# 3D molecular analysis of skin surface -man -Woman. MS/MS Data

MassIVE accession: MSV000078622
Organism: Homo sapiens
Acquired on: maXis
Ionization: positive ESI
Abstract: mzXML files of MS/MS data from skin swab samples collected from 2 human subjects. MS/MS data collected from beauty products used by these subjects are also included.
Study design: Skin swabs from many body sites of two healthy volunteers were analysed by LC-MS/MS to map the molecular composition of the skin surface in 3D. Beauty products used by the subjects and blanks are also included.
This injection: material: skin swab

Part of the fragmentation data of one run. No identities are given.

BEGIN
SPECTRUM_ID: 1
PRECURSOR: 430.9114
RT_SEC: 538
m/z (Th) & int \\
150.1308 & 0.11 \\
158.9638 & 0.21 \\
215.1209 & 0.10 \\
226.9517 & 1.00 \\
227.9634 & 0.09 \\
229.9509 & 0.12 \\
293.1358 & 0.07 \\
294.9404 & 0.36 \\
311.2915 & 0.15 \\
316.2252 & 0.08 \\
345.1447 & 0.15 \\
362.9245 & 0.20 \\
363.9392 & 0.11 \\
388.2036 & 0.10 \\
428.2193 & 0.08 \\
428.2726 & 0.09 \\
428.3133 & 0.07 \\
428.3543 & 0.11 \\
428.4293 & 0.25 \\
429.2371 & 0.19 \\
429.2916 & 0.16 \\
429.3192 & 0.13 \\
END

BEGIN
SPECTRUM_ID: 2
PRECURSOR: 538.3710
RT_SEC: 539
m/z (Th) & int \\
102.9157 & 0.05 \\
104.1022 & 0.04 \\
243.8964 & 0.05 \\
265.1479 & 0.06 \\
265.9645 & 0.04 \\
270.9803 & 0.04 \\
298.3444 & 0.04 \\
336.9268 & 0.05 \\
352.3729 & 0.05 \\
364.9304 & 0.03 \\
401.9311 & 0.05 \\
469.9294 & 0.04 \\
484.3571 & 0.05 \\
505.2014 & 0.04 \\
521.6602 & 0.05 \\
535.2197 & 0.04 \\
535.3831 & 0.06 \\
536.2469 & 0.05 \\
536.2976 & 0.05 \\
536.6142 & 0.04 \\
536.8093 & 0.04 \\
538.3738 & 1.00 \\
END

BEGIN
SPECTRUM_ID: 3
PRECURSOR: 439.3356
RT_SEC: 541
m/z (Th) & int \\
143.8340 & 0.02 \\
145.8819 & 0.06 \\
231.8835 & 0.07 \\
254.9689 & 0.10 \\
288.9973 & 0.15 \\
331.1717 & 0.11 \\
363.2033 & 0.08 \\
372.9085 & 0.09 \\
399.1810 & 0.10 \\
431.7562 & 0.03 \\
435.1164 & 0.10 \\
436.8201 & 0.04 \\
437.0156 & 0.09 \\
437.2381 & 0.28 \\
439.3383 & 1.00 \\
END

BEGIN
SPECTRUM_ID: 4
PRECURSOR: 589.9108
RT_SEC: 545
m/z (Th) & int \\
173.0780 & 0.29 \\
226.9491 & 0.11 \\
228.9592 & 0.12 \\
252.8801 & 0.27 \\
270.9774 & 0.15 \\
271.0692 & 0.14 \\
343.0628 & 0.11 \\
353.2258 & 0.11 \\
371.3612 & 0.18 \\
377.1941 & 0.11 \\
420.8919 & 0.11 \\
430.8996 & 0.12 \\
554.8731 & 0.13 \\
565.3857 & 0.13 \\
565.8590 & 0.17 \\
567.7115 & 0.11 \\
586.9624 & 0.14 \\
587.4083 & 0.23 \\
588.0140 & 0.16 \\
588.2888 & 0.14 \\
588.3701 & 0.13 \\
589.9109 & 1.00 \\
END

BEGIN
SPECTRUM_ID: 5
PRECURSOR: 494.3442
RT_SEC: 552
m/z (Th) & int \\
86.9204 & 0.09 \\
133.0732 & 0.12 \\
207.0196 & 0.14 \\
252.8785 & 0.09 \\
270.9703 & 0.11 \\
293.1183 & 0.08 \\
293.9844 & 0.12 \\
304.1367 & 0.10 \\
341.2473 & 0.09 \\
362.9263 & 0.10 \\
368.1574 & 0.10 \\
375.8765 & 0.11 \\
402.9304 & 0.10 \\
435.2357 & 0.10 \\
448.1342 & 0.09 \\
450.6612 & 0.10 \\
451.3797 & 0.09 \\
463.2918 & 0.11 \\
473.2613 & 0.15 \\
491.2444 & 0.09 \\
491.2966 & 0.12 \\
494.3485 & 1.00 \\
END

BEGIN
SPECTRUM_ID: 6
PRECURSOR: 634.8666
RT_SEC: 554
m/z (Th) & int \\
128.0301 & 0.31 \\
158.9651 & 0.83 \\
202.0788 & 0.30 \\
206.1703 & 0.32 \\
226.9529 & 1.00 \\
296.9026 & 0.37 \\
301.0732 & 0.35 \\
362.9284 & 0.73 \\
379.1714 & 0.30 \\
430.9092 & 0.37 \\
498.9002 & 0.40 \\
554.3008 & 0.30 \\
564.3446 & 0.38 \\
616.3362 & 0.29 \\
631.4222 & 0.38 \\
631.4514 & 0.37 \\
631.4896 & 0.30 \\
631.7475 & 0.38 \\
632.1146 & 0.32 \\
632.3398 & 0.32 \\
632.4381 & 0.30 \\
633.0837 & 0.38 \\
END

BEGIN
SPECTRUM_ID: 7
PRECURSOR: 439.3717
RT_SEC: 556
m/z (Th) & int \\
97.1300 & 0.31 \\
139.1011 & 0.29 \\
150.9413 & 0.38 \\
222.0180 & 0.28 \\
231.2580 & 0.27 \\
254.8359 & 0.23 \\
264.9780 & 0.21 \\
267.1792 & 0.35 \\
324.1628 & 0.18 \\
339.4062 & 0.19 \\
347.2241 & 0.19 \\
356.8772 & 0.30 \\
358.7521 & 0.30 \\
362.7478 & 0.27 \\
372.7205 & 0.18 \\
373.2394 & 0.21 \\
375.2801 & 0.31 \\
381.3539 & 0.21 \\
393.2452 & 0.25 \\
427.6610 & 0.23 \\
435.9075 & 0.25 \\
437.3106 & 1.00 \\
END

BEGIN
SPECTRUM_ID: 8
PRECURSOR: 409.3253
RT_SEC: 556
m/z (Th) & int \\
95.1007 & 0.33 \\
135.0271 & 0.38 \\
245.1946 & 0.20 \\
265.1497 & 0.33 \\
271.0243 & 1.00 \\
272.0222 & 0.23 \\
286.0478 & 0.22 \\
297.7583 & 0.44 \\
313.6779 & 0.28 \\
321.0242 & 0.30 \\
321.3095 & 0.24 \\
326.1187 & 0.30 \\
341.7459 & 0.32 \\
343.2008 & 0.33 \\
344.2524 & 0.25 \\
350.0447 & 0.25 \\
350.7041 & 0.35 \\
371.2224 & 0.28 \\
378.3942 & 0.30 \\
391.3727 & 0.22 \\
407.2588 & 0.35 \\
407.2954 & 0.65 \\
END

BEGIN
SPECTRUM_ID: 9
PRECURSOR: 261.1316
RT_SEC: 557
m/z (Th) & int \\
83.0861 & 0.58 \\
118.8766 & 0.74 \\
122.1165 & 0.85 \\
159.0732 & 0.61 \\
174.1312 & 0.39 \\
178.8163 & 0.10 \\
187.0912 & 0.95 \\
188.0971 & 1.00 \\
229.1141 & 0.69 \\
245.2531 & 0.79 \\
259.1635 & 0.65 \\
END

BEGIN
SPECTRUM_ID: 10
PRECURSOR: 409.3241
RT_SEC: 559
m/z (Th) & int \\
75.9759 & 0.03 \\
88.9771 & 0.11 \\
135.0040 & 0.34 \\
221.9458 & 0.24 \\
222.0496 & 0.06 \\
255.1523 & 0.14 \\
262.1331 & 0.18 \\
270.9759 & 0.76 \\
272.9757 & 0.14 \\
273.2619 & 0.22 \\
348.8552 & 0.19 \\
360.1333 & 0.24 \\
360.2164 & 0.05 \\
372.3239 & 0.07 \\
397.4644 & 0.17 \\
407.1762 & 0.11 \\
407.3609 & 0.20 \\
409.3255 & 1.00 \\
END

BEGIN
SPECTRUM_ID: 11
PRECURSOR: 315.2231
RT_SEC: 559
m/z (Th) & int \\
110.1493 & 0.03 \\
135.0018 & 0.02 \\
151.1565 & 0.04 \\
179.9118 & 0.05 \\
222.2483 & 0.05 \\
231.0656 & 0.03 \\
231.1321 & 0.01 \\
242.2269 & 0.03 \\
245.1097 & 0.02 \\
254.1492 & 0.02 \\
261.0516 & 0.05 \\
268.0562 & 0.04 \\
271.0786 & 0.03 \\
274.8202 & 0.02 \\
280.2674 & 0.04 \\
312.2104 & 0.02 \\
313.1324 & 0.04 \\
313.1641 & 0.04 \\
313.2094 & 0.07 \\
313.3615 & 0.04 \\
315.2240 & 1.00 \\
END

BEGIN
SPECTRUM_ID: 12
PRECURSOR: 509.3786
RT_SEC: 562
m/z (Th) & int \\
143.8577 & 0.22 \\
222.9998 & 0.17 \\
265.9913 & 0.32 \\
270.3191 & 0.26 \\
270.8036 & 0.18 \\
305.9897 & 0.25 \\
306.8920 & 0.20 \\
308.9594 & 0.29 \\
346.1954 & 0.24 \\
381.3369 & 0.19 \\
407.3545 & 0.24 \\
411.2990 & 0.21 \\
441.2940 & 0.24 \\
453.2553 & 0.29 \\
489.3062 & 0.25 \\
504.9469 & 0.23 \\
506.1192 & 0.23 \\
507.1969 & 0.27 \\
507.3286 & 1.00 \\
507.3960 & 0.27 \\
507.8105 & 0.29 \\
509.3749 & 0.92 \\
END
